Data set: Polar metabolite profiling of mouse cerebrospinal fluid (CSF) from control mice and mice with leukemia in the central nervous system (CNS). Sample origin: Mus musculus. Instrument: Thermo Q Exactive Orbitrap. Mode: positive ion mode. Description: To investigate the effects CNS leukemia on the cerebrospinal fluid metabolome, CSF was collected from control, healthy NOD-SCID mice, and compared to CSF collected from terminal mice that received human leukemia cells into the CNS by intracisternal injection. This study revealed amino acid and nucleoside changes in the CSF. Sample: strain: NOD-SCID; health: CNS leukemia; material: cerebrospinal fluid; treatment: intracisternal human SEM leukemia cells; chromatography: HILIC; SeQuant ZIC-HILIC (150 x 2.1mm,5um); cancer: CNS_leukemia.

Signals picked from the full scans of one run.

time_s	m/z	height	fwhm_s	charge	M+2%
130	502.223	1.4e6	10	-	-
130	193.143	1.3e6	11	-	-
130	154.077	8.3e5	22	-	-
132	224.172	1.9e6	18	-	-
132	572.258	1.8e6	13	-	-
132	253.100	1.6e6	8	-	-
132	638.286	1.5e6	11	-	-
132	153.070	1.2e6	22	-	-
132	287.232	1.1e6	11	-	-
132	227.078	1.1e6	18	-	-
133	182.062	2.2e6	19	-	-
133	226.069	1.8e6	8	-	-
133	397.115	8.9e5	11	-	-
133	518.004	8.0e5	13	-	-
133	140.026	5.7e5	10	-	-
135	224.065	2.3e6	29	-	-
135	251.084	2.2e6	11	-	-
135	224.098	2.1e6	14	-	-
135	192.159	1.9e6	16	-	-
135	223.992	1.6e6	14	-	-
135	285.130	9.8e5	11	-	-
135	272.185	9.5e5	13	-	-
135	263.134	8.5e5	8	-	-
136	398.128	2.2e6	32	-	-
136	222.031	2.0e6	18	-	-
136	213.098	1.5e6	29	-	-
136	224.101	1.2e6	10	-	-
136	219.094	1.1e6	18	-	-
136	312.099	1.1e6	16	-	-
138	151.086	2.0e6	13	-	-
138	153.102	7.7e5	14	-	-
138	354.138	7.5e5	14	-	-
138	323.114	6.1e5	19	-	-
138	341.106	6.1e5	32	-	-
138	156.081	5.6e5	11	-	-
140	221.119	1.9e6	13	-	-
140	352.141	1.6e6	19	-	-
140	635.314	6.9e5	21	-	-
141	595.242	1.7e6	8	-	-
141	223.071	9.4e5	21	-	-
141	224.028	9.0e5	13	-	-
141	260.185	8.4e5	22	-	-
141	201.098	7.2e5	29	-	-
141	141.070	6.5e5	19	-	-
141	270.088	6.4e5	13	-	-
141	181.079	6.3e5	10	-	-
141	328.131	6.2e5	21	-	-
141	177.112	6.1e5	21	-	-
141	244.091	5.2e5	18	-	-
143	242.085	2.0e6	19	-	-
143	240.063	1.1e6	21	-	-
143	212.149	9.0e5	21	-	-
143	679.271	8.0e5	13	-	-
143	477.190	4.6e5	19	-	-
144	221.099	2.1e6	21	-	-
144	222.109	2.0e6	22	-	-
144	342.109	1.4e6	18	-	-
144	167.072	9.2e5	16	-	-
144	589.187	8.4e5	11	-	-
144	441.213	8.2e5	16	-	-
144	221.021	7.1e5	16	-	-
144	179.025	5.5e5	14	-	-
144	327.137	4.9e5	32	-	-
144	111.044	4.1e5	11	-	-
144	210.196	3.6e5	43	-	-
144	336.064	2.8e5	14	-	-
146	226.098	2.2e6	21	-	-
146	283.029	1.8e6	35	-	-
146	153.028	1.3e6	18	-	-
146	211.070	1.1e6	19	-	-
146	241.076	9.8e5	19	-	-
146	114.066	7.7e5	30	-	-
146	239.977	5.4e5	11	-	-
146	140.991	4.0e5	13	-	-
148	221.101	2.0e6	18	-	-
148	413.125	2.0e6	14	-	-
148	139.086	1.9e6	18	-	-
148	167.073	1.5e6	6	-	-
148	142.077	1.4e6	18	-	-
148	228.096	8.5e5	14	-	-
148	242.093	8.5e5	21	-	-
148	472.194	8.1e5	13	-	-
148	221.197	7.9e5	16	-	-
148	238.063	6.5e5	19	-	-
148	191.062	5.7e5	11	-	-
148	215.110	5.3e5	14	-	-
148	272.104	3.0e5	10	-	-
149	167.089	1.9e6	16	-	-
149	249.086	1.4e6	26	-	-
149	124.076	1.3e6	14	-	-
149	244.081	1.1e6	50	-	-
149	169.133	9.6e5	19	-	-
149	193.078	8.9e5	14	-	-
149	211.045	7.4e5	14	-	-
149	460.268	7.4e5	46	-	-
149	412.129	6.1e5	16	-	-
149	167.138	5.8e5	18	-	-
149	117.070	5.5e5	14	-	-
149	469.180	4.9e5	6	-	-
149	280.092	4.6e5	16	-	-
149	167.154	4.6e5	29	-	-
149	399.131	4.1e5	18	-	-
149	470.067	3.9e5	16	-	-
149	256.850	3.7e5	11	-	-
149	169.068	3.5e5	11	-	-
149	293.104	2.6e5	21	-	-
151	167.087	1.3e6	16	-	-
151	189.098	9.0e5	22	-	-
151	414.138	5.6e5	11	-	-
151	399.093	4.8e5	11	-	-
151	85.039	4.7e5	18	-	-
151	445.114	3.7e5	8	-	-
151	206.092	3.4e5	86	-	-
151	271.114	3.4e5	6	-	-
151	167.062	2.9e5	13	-	-
152	168.078	2.1e6	14	-	-
152	120.068	1.8e6	14	-	-
152	340.144	1.5e6	13	-	-
152	271.054	1.4e6	13	-	-
152	395.063	1.2e6	22	-	-
152	181.026	8.3e5	10	-	-
152	150.055	6.8e5	14	-	-
152	199.071	5.4e5	11	-	-
152	135.055	4.8e5	14	-	-
152	280.100	3.8e5	27	-	-
152	123.091	3.5e5	14	-	-
152	126.066	3.4e5	8	-	-
152	123.084	3.0e5	83	-	-
154	172.133	1.7e6	35	1	-
154	199.096	7.6e5	19	-	-
154	183.113	7.1e5	34	-	-
154	308.069	6.9e5	30	-	-
154	346.309	6.1e5	18	-	-
154	294.213	5.2e5	16	-	-
154	421.316	4.8e5	42	-	-
154	253.190	4.8e5	22	-	-
154	167.093	4.7e5	11	-	-
154	147.055	4.2e5	19	-	-
154	384.771	3.8e5	24	-	-
154	116.107	3.6e5	78	-	-
154	278.181	3.2e5	14	-	-
156	97.076	2.2e6	13	-	-
156	157.072	1.5e6	24	-	-
156	273.130	8.0e5	29	-	-
156	216.123	7.8e5	21	-	-
156	345.162	6.7e5	26	-	-
156	322.102	5.4e5	50	-	-
156	141.138	4.3e5	14	-	-
156	265.081	3.2e5	10	-	-
156	333.154	3.1e5	10	-	-
156	254.075	3.0e5	21	-	-
157	138.091	2.2e6	16	-	-
157	187.082	1.0e6	21	-	-
157	148.087	7.6e5	43	-	-
157	234.077	5.4e5	89	-	-
157	222.039	4.3e5	50	-	-
157	175.086	4.3e5	14	-	-
157	348.325	4.2e5	40	-	-
157	339.081	2.6e5	10	-	-
159	279.097	2.3e6	26	-	-
159	219.108	8.5e5	26	-	-
159	110.060	7.6e5	18	-	-
159	295.092	7.6e5	40	-	-
159	350.214	6.3e5	26	-	-
159	156.102	2.1e5	18	-	-
159	501.226	2.1e5	8	-	-
160	127.050	1.4e6	14	-	-
160	155.118	1.4e6	19	-	-
160	127.039	5.0e5	21	-	-
160	276.195	3.1e5	110	-	-
160	285.130	2.7e5	11	-	-
160	193.097	2.6e5	21	-	-
162	168.123	2.2e6	18	-	-
162	116.016	1.4e6	11	-	-
162	256.073	5.7e5	26	-	-
162	196.154	4.6e5	19	-	-
162	284.105	4.2e5	29	-	-
162	113.034	3.8e5	18	-	-
162	112.076	3.3e5	45	-	-
162	203.102	3.0e5	22	-	-
162	87.092	2.2e5	19	-	-
164	182.081	1.7e6	56	-	-
164	165.048	1.1e6	16	-	-
164	160.097	9.6e5	22	-	-
164	89.060	8.0e5	21	-	-
164	227.055	8.0e5	16	-	-
164	182.044	6.4e5	29	-	-
164	233.091	5.0e5	48	-	-
164	185.128	4.6e5	30	-	-
164	218.102	4.1e5	27	-	-
164	208.015	3.3e5	14	-	-
164	476.996	3.2e5	21	-	-
164	174.102	3.0e5	6	-	-
164	272.112	2.8e5	38	-	-
164	397.154	2.8e5	16	-	-
164	293.156	2.7e5	22	-	-
165	213.123	5.6e5	58	-	-
165	258.169	2.7e5	18	-	-
165	174.112	2.3e5	13	-	-
167	206.138	7.0e5	21	-	-
167	202.097	2.2e5	13	-	-
168	183.076	2.1e6	64	-	-
168	150.102	2.0e6	22	-	-
168	124.063	1.4e6	27	-	-
168	131.081	8.8e5	14	-	-
168	170.044	6.7e5	22	-	-
168	299.086	6.5e5	22	-	-
168	166.050	6.3e5	42	-	-
168	278.113	6.1e5	43	-	-
168	255.049	5.3e5	11	-	-
168	250.091	5.3e5	21	-	-
168	205.097	4.9e5	18	-	-
168	238.082	4.8e5	16	-	-
168	229.104	4.3e5	32	-	-
168	188.055	3.9e5	19	-	-
168	300.107	3.8e5	14	-	-
168	261.130	3.2e5	19	-	-
168	248.102	3.2e5	38	-	-
168	362.304	3.1e5	29	-	-
168	115.050	3.1e5	21	-	-
168	313.136	3.0e5	29	-	-
168	269.132	2.8e5	24	-	-
170	366.074	2.4e6	40	-	-
170	133.076	1.8e6	27	-	-
170	154.097	1.1e6	18	-	-
170	109.076	1.0e6	26	-	-
170	140.034	9.3e5	18	-	-
170	253.081	8.0e5	19	-	-
170	149.023	5.4e5	78	-	-
170	360.180	4.5e5	35	-	-
170	155.073	4.2e5	22	-	-
170	161.071	3.9e5	21	-	-
170	219.076	3.4e5	57	-	-
170	157.170	2.7e5	21	-	-
170	249.134	2.7e5	24	-	-
170	208.121	2.4e5	14	-	-
170	235.071	2.2e5	11	-	-
172	250.118	1.6e6	72	-	-
172	139.050	1.3e6	29	-	-
172	568.991	5.4e5	32	-	-
172	234.206	4.3e5	27	-	-
172	214.154	4.0e5	42	-	-
172	102.091	2.0e5	18	-	-
173	96.044	1.0e6	13	-	-
173	414.232	2.2e5	34	-	-
175	100.076	1.7e6	22	-	-
175	138.055	1.5e6	34	-	-
175	182.092	9.8e5	19	-	-
175	277.139	4.4e5	13	-	-
175	313.121	3.6e5	53	-	-
175	304.138	2.5e5	24	-	-
175	115.123	2.2e5	21	-	-
176	155.074	8.8e5	8	-	-
176	143.045	4.9e5	16	-	-
176	294.136	3.5e5	34	-	-
176	343.122	3.1e5	24	-	-
176	166.061	2.6e5	13	-	-
176	110.071	2.5e5	11	-	-
178	140.070	1.6e6	38	-	-
178	268.128	1.5e6	45	-	-
178	178.097	1.4e6	22	-	-
178	107.060	1.1e6	40	-	-
178	264.114	8.2e5	8	-	-
178	324.146	8.1e5	34	-	-
178	163.067	8.0e5	11	-	-
178	127.055	7.5e5	11	-	-
178	152.082	5.5e5	21	-	-
178	125.034	5.2e5	14	-	-
178	217.106	5.1e5	48	-	-
178	351.081	4.6e5	48	-	-
178	208.154	4.6e5	11	-	-
178	255.133	4.4e5	18	-	-
178	155.132	3.7e5	10	-	-
178	74.060	3.6e5	57	-	-
178	180.113	3.3e5	29	-	-
178	315.138	2.5e5	18	-	-
178	273.253	2.2e5	8	-	-
180	210.076	2.0e6	18	1	-
180	431.035	1.2e6	42	1	-
180	155.088	9.6e5	18	-	-
180	267.118	7.0e5	14	-	-
180	193.061	7.0e5	19	-	-
180	198.066	6.5e5	16	-	-
180	123.050	6.3e5	5	-	-
180	297.161	6.0e5	10	-	-
180	112.112	5.9e5	54	-	-
180	204.050	5.0e5	11	-	-
180	218.175	4.7e5	22	-	-
180	324.090	4.4e5	43	-	-
180	210.087	4.0e5	61	-	-
180	194.027	3.9e5	21	-	-
180	326.143	3.9e5	16	-	-
180	306.242	3.6e5	32	-	-
180	280.138	3.3e5	19	-	-
180	253.070	2.6e5	14	-	-
180	425.238	2.4e5	30	-	-
180	259.114	2.3e5	14	-	-
180	126.066	2.3e5	22	-	-
181	294.053	2.1e6	48	-	-
181	156.078	1.3e6	14	-	-
181	761.991	1.2e6	26	1	27
181	108.068	1.1e6	16	-	-
181	242.065	9.8e5	37	-	-
181	239.138	8.7e5	153	-	-
181	123.061	7.3e5	8	-	-
181	211.107	6.4e5	45	-	-
181	268.960	5.4e5	26	-	-
181	280.175	5.3e5	24	-	-
181	265.070	4.7e5	11	-	-
181	448.992	4.5e5	32	-	-
181	235.118	4.4e5	22	-	-
181	180.076	4.4e5	24	-	-
181	222.061	4.2e5	11	-	-
181	267.049	3.5e5	29	-	-
181	176.082	3.1e5	19	-	-
181	163.086	2.9e5	26	-	-
181	201.123	2.8e5	19	-	-
181	293.112	2.0e5	11	-	-
181	314.180	2.0e5	8	-	-
183	209.092	2.2e6	29	1	-
183	239.175	2.0e6	21	-	-
183	211.071	1.5e6	21	-	-
183	75.100	1.0e6	81	-	-
183	341.125	9.9e5	26	1	-
183	124.052	9.3e5	13	-	-
183	141.102	8.7e5	18	-	-
183	184.097	5.3e5	26	-	-
183	124.039	5.3e5	22	-	-
183	334.149	4.9e5	16	-	-
183	367.078	4.6e5	46	-	-
183	244.117	4.3e5	21	-	-
183	269.076	4.3e5	29	-	-
183	259.081	3.1e5	26	-	-
183	230.138	2.8e5	19	-	-
183	155.053	1.8e5	11	-	-
184	177.066	1.5e6	18	-	-
184	136.039	1.4e6	16	-	-
184	123.061	9.0e5	6	-	-
184	123.059	6.8e5	14	-	-
184	155.087	5.6e5	22	-	-
184	132.102	2.9e5	43	-	-
184	80.049	2.8e5	18	-	-
184	194.045	2.5e5	107	-	-
184	300.126	2.2e5	11	-	-
186	119.060	8.2e5	29	-	-
186	358.112	4.1e5	22	-	-
186	328.977	3.4e5	26	-	-
186	275.105	2.9e5	43	-	-
186	160.060	2.2e5	30	-	-
186	475.073	2.1e5	13	-	-
188	154.050	2.4e6	18	-	-
188	208.108	1.7e6	32	-	-
188	142.086	1.4e6	18	-	-
188	141.054	1.1e6	19	-	-
188	190.107	9.8e5	69	-	-
188	164.082	9.5e5	22	-	-
188	243.133	8.1e5	21	-	-
188	239.039	8.0e5	22	-	-
188	160.087	7.5e5	27	-	-
188	150.055	7.0e5	22	-	-
188	355.004	6.8e5	18	-	-
188	142.620	6.3e5	29	-	-
188	167.092	5.3e5	16	-	-
188	191.081	5.1e5	56	-	-
188	329.097	4.7e5	35	-	-
188	197.044	3.2e5	16	-	-
188	232.117	3.2e5	22	-	-
188	158.154	2.5e5	30	-	-
188	282.096	2.3e5	30	-	-
188	436.341	2.0e5	19	-	-
188	190.050	1.9e5	11	-	-
189	402.211	1.9e6	16	1	-
189	172.096	1.4e6	16	-	-
189	299.123	1.3e6	22	-	-
189	281.112	1.3e6	27	-	-
189	268.081	1.3e6	43	-	-
189	324.064	1.1e6	26	-	-
189	179.081	1.1e6	48	-	-
189	162.112	1.0e6	14	-	-
189	112.039	9.4e5	16	-	-
189	312.070	9.4e5	19	-	-
189	171.149	8.1e5	45	-	-
189	171.065	7.5e5	18	-	-
189	150.058	6.6e5	18	-	-
189	140.082	6.4e5	32	-	-
189	344.097	6.1e5	21	-	-
189	86.060	4.8e5	26	-	-
189	338.087	4.2e5	19	-	-
189	253.118	3.9e5	30	-	-
189	294.108	3.4e5	65	-	-
189	234.087	3.4e5	27	-	-
189	339.081	3.1e5	48	-	-
189	284.123	3.1e5	29	-	-
189	271.128	2.6e5	21	-	-
189	153.054	2.5e5	10	-	-
189	252.086	1.8e5	16	-	-
191	199.107	1.7e6	34	-	-
191	184.060	1.5e6	37	-	-
191	188.091	1.0e6	87	-	-
191	194.117	7.3e5	24	-	-
